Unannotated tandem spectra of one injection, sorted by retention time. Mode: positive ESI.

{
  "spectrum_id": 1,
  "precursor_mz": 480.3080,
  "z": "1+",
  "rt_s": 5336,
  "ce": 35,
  "mass": [339.404, 419.071, 462.305],
  "RelativeIntensity": [43, 7, 100]
}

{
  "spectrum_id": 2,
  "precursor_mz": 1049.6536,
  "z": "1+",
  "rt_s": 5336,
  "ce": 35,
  "mass": [520.693, 635.014, 958.275, 977.531, 1032.626],
  "RelativeIntensity": [21, 16, 14, 6, 100]
}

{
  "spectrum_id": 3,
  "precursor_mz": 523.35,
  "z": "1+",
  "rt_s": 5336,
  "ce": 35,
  "mass": [184.099, 186.125, 503.364, 504.483, 505.391],
  "RelativeIntensity": [10, 7, 4, 100, 60]
}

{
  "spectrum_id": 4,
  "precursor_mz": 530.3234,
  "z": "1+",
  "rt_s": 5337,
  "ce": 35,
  "mass": [315.351, 389.377, 390.421, 469.210, 470.334, 512.282, 513.343],
  "RelativeIntensity": [4, 27, 43, 8, 13, 62, 100]
}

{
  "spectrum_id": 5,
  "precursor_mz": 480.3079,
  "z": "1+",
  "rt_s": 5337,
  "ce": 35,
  "mass": [339.372, 419.262, 462.269],
  "RelativeIntensity": [52, 7, 100]
}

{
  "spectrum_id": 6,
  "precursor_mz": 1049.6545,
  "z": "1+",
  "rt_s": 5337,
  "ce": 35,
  "mass": [785.466],
  "RelativeIntensity": [100]
}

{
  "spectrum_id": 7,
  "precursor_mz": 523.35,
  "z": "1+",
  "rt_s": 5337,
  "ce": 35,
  "mass": [184.095, 185.176, 186.107, 504.343, 505.413],
  "RelativeIntensity": [15, 4, 6, 77, 100]
}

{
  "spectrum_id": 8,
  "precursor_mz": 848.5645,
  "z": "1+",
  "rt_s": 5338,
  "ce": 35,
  "mass": [512.491, 690.592, 691.224, 708.824, 727.256, 730.365, 743.720, 750.253, 760.064, 794.494, 812.593, 830.362, 831.280],
  "RelativeIntensity": [26, 15, 18, 9, 6, 68, 32, 5, 36, 10, 100, 90, 86]
}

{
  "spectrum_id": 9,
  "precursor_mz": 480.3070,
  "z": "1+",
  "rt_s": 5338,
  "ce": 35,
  "mass": [339.285, 419.122, 462.232],
  "RelativeIntensity": [48, 8, 100]
}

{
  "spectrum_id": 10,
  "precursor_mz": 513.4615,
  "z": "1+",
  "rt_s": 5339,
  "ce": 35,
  "mass": [436.412, 454.465],
  "RelativeIntensity": [35, 100]
}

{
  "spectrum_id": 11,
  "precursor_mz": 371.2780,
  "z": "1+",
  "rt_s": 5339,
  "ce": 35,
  "mass": [279.151, 353.318],
  "RelativeIntensity": [5, 100]
}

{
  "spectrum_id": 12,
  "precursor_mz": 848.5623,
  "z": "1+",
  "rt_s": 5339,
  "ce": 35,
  "mass": [373.204, 497.364, 510.220, 511.416, 512.310, 690.389, 725.369, 727.426, 730.527, 764.291, 768.506, 794.531, 795.198, 811.674, 812.306, 812.971, 829.747, 830.536, 831.507],
  "RelativeIntensity": [6, 8, 5, 10, 7, 45, 6, 10, 24, 5, 6, 5, 6, 6, 26, 10, 14, 100, 48]
}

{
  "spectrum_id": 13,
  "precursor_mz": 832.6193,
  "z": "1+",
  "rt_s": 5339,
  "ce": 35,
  "mass": [419.445, 478.306, 496.534],
  "RelativeIntensity": [11, 4, 100]
}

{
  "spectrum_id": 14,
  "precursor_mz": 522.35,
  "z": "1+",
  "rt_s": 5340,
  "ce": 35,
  "mass": [184.045, 185.081, 503.422, 504.422],
  "RelativeIntensity": [13, 5, 100, 42]
}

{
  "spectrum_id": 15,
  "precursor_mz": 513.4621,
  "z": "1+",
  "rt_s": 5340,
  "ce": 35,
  "mass": [436.420, 454.491],
  "RelativeIntensity": [24, 100]
}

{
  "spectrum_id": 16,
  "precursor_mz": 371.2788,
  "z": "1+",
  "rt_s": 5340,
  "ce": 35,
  "mass": [279.312, 353.356],
  "RelativeIntensity": [5, 100]
}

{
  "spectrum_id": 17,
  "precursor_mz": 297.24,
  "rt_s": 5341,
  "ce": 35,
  "mass": [166.868, 183.054, 197.069, 211.050, 221.070, 237.074, 239.071, 243.146, 255.157, 279.204],
  "RelativeIntensity": [4, 6, 6, 5, 6, 5, 19, 9, 4, 100]
}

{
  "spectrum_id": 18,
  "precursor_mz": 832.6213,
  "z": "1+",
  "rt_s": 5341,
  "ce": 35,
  "mass": [277.975, 337.390, 403.250, 419.442, 494.197, 505.535, 520.289, 691.981, 728.367, 744.694, 791.905, 796.658, 797.895, 814.362, 815.140],
  "RelativeIntensity": [52, 27, 26, 100, 28, 29, 42, 18, 45, 6, 13, 38, 59, 19, 86]
}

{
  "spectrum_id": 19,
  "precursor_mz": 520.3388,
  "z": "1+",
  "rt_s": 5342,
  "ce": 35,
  "mass": [183.992, 184.965, 503.435, 504.425],
  "RelativeIntensity": [17, 6, 100, 57]
}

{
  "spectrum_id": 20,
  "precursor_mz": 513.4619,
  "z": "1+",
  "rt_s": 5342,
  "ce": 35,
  "mass": [157.971, 436.375, 454.491],
  "RelativeIntensity": [5, 33, 100]
}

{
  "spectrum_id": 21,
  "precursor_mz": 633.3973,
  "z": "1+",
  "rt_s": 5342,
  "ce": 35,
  "mass": [278.999, 521.207, 575.027, 588.335, 601.810, 615.879, 616.702],
  "RelativeIntensity": [12, 88, 5, 17, 20, 100, 34]
}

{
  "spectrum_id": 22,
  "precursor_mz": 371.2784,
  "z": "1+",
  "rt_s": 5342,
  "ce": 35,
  "mass": [353.320],
  "RelativeIntensity": [100]
}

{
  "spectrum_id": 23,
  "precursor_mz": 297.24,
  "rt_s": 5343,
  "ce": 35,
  "mass": [183.121, 197.079, 199.206, 211.024, 213.210, 225.219, 237.222, 239.062, 261.265, 279.281],
  "RelativeIntensity": [6, 5, 4, 5, 5, 9, 8, 21, 8, 100]
}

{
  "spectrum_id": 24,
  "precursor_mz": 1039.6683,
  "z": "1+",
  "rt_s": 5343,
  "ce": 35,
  "mass": [502.476, 520.370, 534.507, 623.316, 980.762],
  "RelativeIntensity": [33, 100, 8, 12, 5]
}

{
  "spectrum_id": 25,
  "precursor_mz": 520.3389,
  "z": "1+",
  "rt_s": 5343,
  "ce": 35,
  "mass": [183.978, 185.009, 503.415, 504.395],
  "RelativeIntensity": [14, 5, 100, 59]
}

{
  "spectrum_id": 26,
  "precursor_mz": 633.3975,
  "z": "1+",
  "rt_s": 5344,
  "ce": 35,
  "mass": [466.959, 521.196, 521.800, 617.566],
  "RelativeIntensity": [9, 100, 17, 10]
}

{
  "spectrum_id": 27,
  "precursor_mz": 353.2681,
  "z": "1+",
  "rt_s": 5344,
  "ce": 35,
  "mass": [163.131, 165.137, 175.187, 209.110, 243.201, 261.181, 279.174, 297.366, 311.719, 335.242],
  "RelativeIntensity": [9, 8, 5, 7, 30, 65, 100, 15, 5, 19]
}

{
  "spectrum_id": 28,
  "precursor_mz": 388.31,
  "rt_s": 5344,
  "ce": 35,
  "mass": [245.161, 287.722, 315.188, 325.246, 339.049, 353.307, 371.289, 381.389],
  "RelativeIntensity": [8, 39, 21, 6, 15, 100, 39, 6]
}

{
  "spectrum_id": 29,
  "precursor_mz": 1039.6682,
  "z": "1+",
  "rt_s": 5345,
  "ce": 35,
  "mass": [502.396, 520.371, 534.511, 623.353],
  "RelativeIntensity": [27, 100, 5, 11]
}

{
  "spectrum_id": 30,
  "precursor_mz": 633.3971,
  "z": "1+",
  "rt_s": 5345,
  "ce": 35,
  "mass": [520.430, 526.656, 569.997, 614.596, 615.242],
  "RelativeIntensity": [100, 15, 30, 77, 44]
}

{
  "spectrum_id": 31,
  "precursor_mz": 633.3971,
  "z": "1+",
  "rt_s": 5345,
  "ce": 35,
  "mass": [395.302, 438.348, 503.590, 521.214, 613.779, 617.542],
  "RelativeIntensity": [94, 100, 35, 45, 67, 25]
}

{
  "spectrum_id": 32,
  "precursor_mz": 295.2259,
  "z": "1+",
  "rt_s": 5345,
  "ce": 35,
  "mass": [237.083, 241.223, 259.176, 277.192],
  "RelativeIntensity": [5, 6, 18, 100]
}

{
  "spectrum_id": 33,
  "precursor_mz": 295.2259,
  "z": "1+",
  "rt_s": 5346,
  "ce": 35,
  "mass": [197.139, 211.190, 221.106, 225.172, 239.113, 243.218, 255.013, 261.179, 279.197],
  "RelativeIntensity": [7, 8, 5, 4, 16, 4, 4, 7, 100]
}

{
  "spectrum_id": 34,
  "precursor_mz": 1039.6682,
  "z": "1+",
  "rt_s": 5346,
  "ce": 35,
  "mass": [502.500, 520.458, 534.378, 623.385],
  "RelativeIntensity": [29, 100, 7, 11]
}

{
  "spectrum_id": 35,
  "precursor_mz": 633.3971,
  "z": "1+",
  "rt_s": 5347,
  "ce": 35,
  "mass": [261.061, 271.797, 452.886, 520.395, 534.429, 551.272, 558.699, 575.905, 581.365, 614.639, 615.327, 615.943],
  "RelativeIntensity": [44, 9, 23, 98, 25, 17, 24, 13, 11, 20, 100, 23]
}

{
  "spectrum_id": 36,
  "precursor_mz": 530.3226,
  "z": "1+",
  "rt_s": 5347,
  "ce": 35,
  "mass": [389.415, 469.367, 487.561, 512.266],
  "RelativeIntensity": [71, 10, 4, 100]
}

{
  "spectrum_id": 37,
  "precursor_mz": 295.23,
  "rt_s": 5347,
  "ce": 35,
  "mass": [237.179, 259.241, 277.226],
  "RelativeIntensity": [5, 18, 100]
}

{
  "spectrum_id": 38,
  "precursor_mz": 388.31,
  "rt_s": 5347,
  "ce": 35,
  "mass": [117.938, 211.085, 277.339, 289.087, 323.369, 325.036, 329.230, 370.334, 371.375, 372.409, 374.409],
  "RelativeIntensity": [16, 77, 36, 34, 13, 28, 97, 36, 100, 25, 62]
}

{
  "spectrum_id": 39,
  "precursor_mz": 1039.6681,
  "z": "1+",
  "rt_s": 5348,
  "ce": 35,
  "mass": [502.443, 503.441, 520.381, 521.440, 534.425, 623.338, 624.271],
  "RelativeIntensity": [35, 11, 100, 26, 9, 15, 4]
}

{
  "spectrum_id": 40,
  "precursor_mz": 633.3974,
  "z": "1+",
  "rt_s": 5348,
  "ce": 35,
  "mass": [297.768, 492.347, 520.595, 526.004],
  "RelativeIntensity": [10, 19, 100, 7]
}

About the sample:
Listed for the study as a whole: food metagenome, blank sample
Acquired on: LTQ-FT (Thermo Fisher Scientific)
This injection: food: Pork hum; organism: food metagenome
Data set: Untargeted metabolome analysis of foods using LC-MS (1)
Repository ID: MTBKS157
